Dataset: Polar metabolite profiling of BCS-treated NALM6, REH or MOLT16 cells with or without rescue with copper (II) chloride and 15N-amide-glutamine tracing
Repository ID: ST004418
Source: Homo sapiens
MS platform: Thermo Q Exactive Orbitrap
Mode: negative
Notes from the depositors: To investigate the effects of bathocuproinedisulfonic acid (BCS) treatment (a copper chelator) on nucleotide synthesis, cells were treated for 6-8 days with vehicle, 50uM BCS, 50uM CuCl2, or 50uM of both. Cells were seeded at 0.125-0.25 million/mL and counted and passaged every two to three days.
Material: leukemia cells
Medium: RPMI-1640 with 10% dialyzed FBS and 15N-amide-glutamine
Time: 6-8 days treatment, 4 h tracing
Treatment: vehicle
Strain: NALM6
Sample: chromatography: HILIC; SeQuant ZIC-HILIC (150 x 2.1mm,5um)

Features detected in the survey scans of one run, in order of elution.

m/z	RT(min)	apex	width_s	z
106.042	9.83	1.4e5	6	-
114.058	9.83	1.4e5	9	-
374.042	9.86	1.7e6	4	-
305.052	9.86	1.3e6	4	-
229.987	9.86	1.2e6	3	-
320.063	9.86	1.1e6	4	1
309.019	9.86	8.6e5	3	-
364.992	9.86	8.2e5	3	-
276.988	9.86	8.0e5	4	-
261.073	9.86	7.7e5	4	-
137.042	9.86	7.5e5	12	-
570.998	9.86	7.3e5	3	-
426.938	9.86	7.2e5	3	-
686.122	9.86	6.9e5	2	1
339.960	9.86	5.9e5	4	-
361.023	9.86	5.8e5	2	-
278.999	9.86	5.7e5	3	-
136.042	9.86	5.0e5	28	-
525.038	9.86	4.9e5	2	-
390.037	9.86	4.7e5	2	-
260.993	9.86	4.1e5	4	-
272.090	9.86	4.1e5	4	-
335.063	9.86	4.0e5	3	-
461.075	9.86	4.0e5	3	-
390.050	9.86	3.6e5	4	-
247.047	9.86	3.4e5	3	-
300.050	9.86	3.1e5	4	-
273.977	9.86	3.0e5	4	-
275.980	9.86	3.0e5	4	-
550.119	9.86	2.8e5	4	-
306.066	9.86	2.8e5	4	-
508.055	9.86	2.6e5	4	-
477.070	9.86	2.5e5	3	-
324.066	9.86	2.4e5	3	-
302.052	9.86	2.2e5	3	-
412.065	9.86	2.1e5	4	-
303.976	9.86	2.1e5	4	-
437.084	9.86	2.0e5	3	-
367.007	9.86	2.0e5	3	-
535.028	9.86	1.9e5	13	1
293.052	9.86	1.8e5	3	-
274.001	9.86	1.7e5	4	-
261.981	9.86	1.7e5	3	-
245.972	9.86	1.6e5	4	-
166.056	9.86	1.6e5	6	-
330.046	9.86	1.6e5	4	-
93.035	9.86	1.6e5	21	-
260.072	9.86	1.5e5	13	-
226.084	9.86	1.5e5	4	-
118.053	9.86	1.4e5	15	-
331.049	9.86	1.4e5	4	-
360.027	9.86	1.3e5	4	-
349.042	9.88	6.4e5	6	1
218.032	9.88	1.6e6	7	-
251.025	9.88	8.9e5	4	2
236.038	9.88	8.6e5	11	2
489.077	9.88	8.0e5	11	1
473.081	9.88	7.9e5	11	1
128.001	9.88	7.5e5	7	-
106.997	9.88	7.3e5	6	-
337.042	9.88	4.7e5	5	-
144.032	9.88	3.1e5	21	-
133.016	9.88	2.9e5	16	-
306.077	9.88	2.3e5	11	-
394.064	9.88	2.0e5	4	1
88.988	9.91	5.8e5	12	-
220.148	9.91	4.9e5	4	-
207.016	9.91	3.3e5	9	-
114.021	9.91	2.8e5	25	-
238.979	9.91	2.8e5	4	-
73.017	9.93	2.4e6	7	-
374.042	9.93	2.3e6	3	-
124.000	9.93	2.1e6	12	-
307.065	9.93	1.5e6	3	1
393.049	9.93	1.3e6	3	1
259.985	9.93	1.1e6	4	-
363.037	9.93	8.8e5	3	-
275.041	9.93	8.8e5	3	-
339.960	9.93	7.3e5	3	1
213.983	9.93	6.6e5	28	-
274.057	9.93	6.4e5	3	1
103.004	9.93	6.4e5	24	-
347.040	9.93	6.0e5	3	-
409.099	9.93	5.2e5	3	-
335.043	9.93	5.0e5	3	-
229.987	9.93	4.8e5	4	-
174.967	9.93	4.4e5	9	-
319.031	9.93	4.2e5	3	-
426.938	9.93	4.2e5	4	-
570.998	9.93	4.2e5	4	-
364.991	9.93	4.1e5	4	-
261.062	9.93	3.8e5	3	-
477.070	9.93	3.8e5	3	-
475.066	9.93	3.7e5	3	-
276.988	9.93	3.6e5	6	-
392.053	9.93	3.6e5	3	-
686.122	9.93	3.6e5	3	-
335.063	9.93	3.4e5	3	-
379.033	9.93	3.3e5	3	-
374.054	9.93	3.1e5	3	-
390.049	9.93	2.9e5	3	-
253.003	9.93	2.9e5	3	-
381.049	9.93	2.9e5	3	-
461.075	9.93	2.8e5	3	-
294.994	9.93	2.8e5	3	-
118.029	9.93	2.8e5	15	-
319.048	9.93	2.6e5	3	-
362.054	9.93	2.6e5	4	-
275.014	9.93	2.5e5	3	-
297.883	9.93	2.3e5	4	-
409.009	9.93	2.2e5	3	-
295.885	9.93	2.2e5	4	-
333.028	9.93	2.1e5	4	-
260.994	9.93	2.0e5	6	-
453.089	9.93	1.8e5	3	-
381.981	9.93	1.8e5	5	-
214.084	9.93	1.8e5	4	-
229.036	9.93	1.8e5	4	-
259.058	9.93	1.6e5	7	-
217.036	9.93	1.6e5	12	-
334.047	9.93	1.6e5	6	-
362.994	9.93	1.6e5	3	-
471.027	9.93	1.6e5	3	-
406.044	9.93	1.4e5	15	-
98.001	9.93	1.3e5	12	-
244.035	9.95	3.2e5	12	2
143.109	9.95	3.2e5	31	-
112.990	9.98	9.4e5	10	-
168.014	9.98	4.3e5	25	-
126.021	9.98	3.2e5	19	-
172.959	9.98	3.0e5	15	-
199.026	9.98	1.9e5	9	-
85.005	9.98	1.7e5	12	-
141.021	9.98	1.4e5	15	-
99.020	9.98	1.3e5	12	-
431.077	10.00	5.4e5	7	-
291.084	10.00	3.7e5	7	-
154.016	10.00	3.5e5	18	-
165.021	10.00	2.8e5	12	-
213.003	10.00	2.6e5	10	-
675.069	10.00	2.2e5	4	-
364.070	10.00	2.1e5	7	-
289.021	10.00	1.8e5	10	-
197.978	10.00	1.6e5	7	-
717.066	10.00	1.5e5	6	-
123.011	10.00	1.5e5	10	-
458.903	10.00	1.4e5	7	-
276.045	10.00	1.4e5	4	-
257.982	10.05	1.9e6	6	-
220.148	10.05	4.9e5	3	-
244.060	10.05	4.6e5	4	-
84.009	10.05	2.5e5	6	-
350.976	10.05	2.2e5	3	-
229.987	10.05	1.5e5	3	-
85.030	10.08	1.9e6	10	-
89.025	10.08	1.9e6	12	-
80.965	10.08	1.7e6	12	-
83.014	10.08	1.2e6	10	-
76.970	10.08	4.0e5	4	-
88.012	10.08	3.0e5	4	-
116.037	10.08	1.4e5	12	-
146.024	10.10	5.3e5	16	-
175.020	10.10	3.1e5	6	-
304.061	10.13	1.8e6	3	-
306.986	10.13	1.7e6	3	1
381.049	10.13	8.5e5	3	1
396.960	10.13	8.1e5	3	-
255.234	10.13	6.6e5	3	-
314.042	10.13	6.1e5	4	1
275.041	10.13	5.4e5	4	-
277.057	10.13	5.1e5	4	-
305.052	10.13	4.3e5	4	-
382.080	10.13	3.7e5	3	-
364.992	10.13	3.0e5	3	1
505.052	10.13	2.6e5	3	-
353.054	10.13	2.5e5	3	-
586.993	10.13	2.2e5	4	-
229.987	10.13	2.2e5	3	-
397.043	10.13	2.1e5	3	-
380.052	10.13	2.0e5	2	-
383.063	10.13	1.7e5	5	-
396.971	10.13	1.6e5	3	-
293.176	10.13	1.6e5	4	1
426.023	10.15	1.1e6	4	1
429.059	10.15	7.4e5	3	-
425.039	10.15	6.9e5	3	-
407.028	10.15	5.8e5	3	-
279.940	10.15	4.3e5	3	-
339.058	10.15	4.1e5	3	-
365.054	10.15	4.1e5	3	1
278.948	10.15	3.8e5	3	1
347.044	10.15	3.6e5	3	-
377.017	10.15	2.5e5	3	-
337.042	10.15	2.3e5	3	1
475.067	10.15	2.0e5	4	-
146.983	10.15	1.9e5	9	-
303.033	10.20	1.3e6	3	2
425.004	10.20	1.1e6	3	-
423.040	10.20	1.1e6	3	-
443.014	10.20	9.3e5	9	1
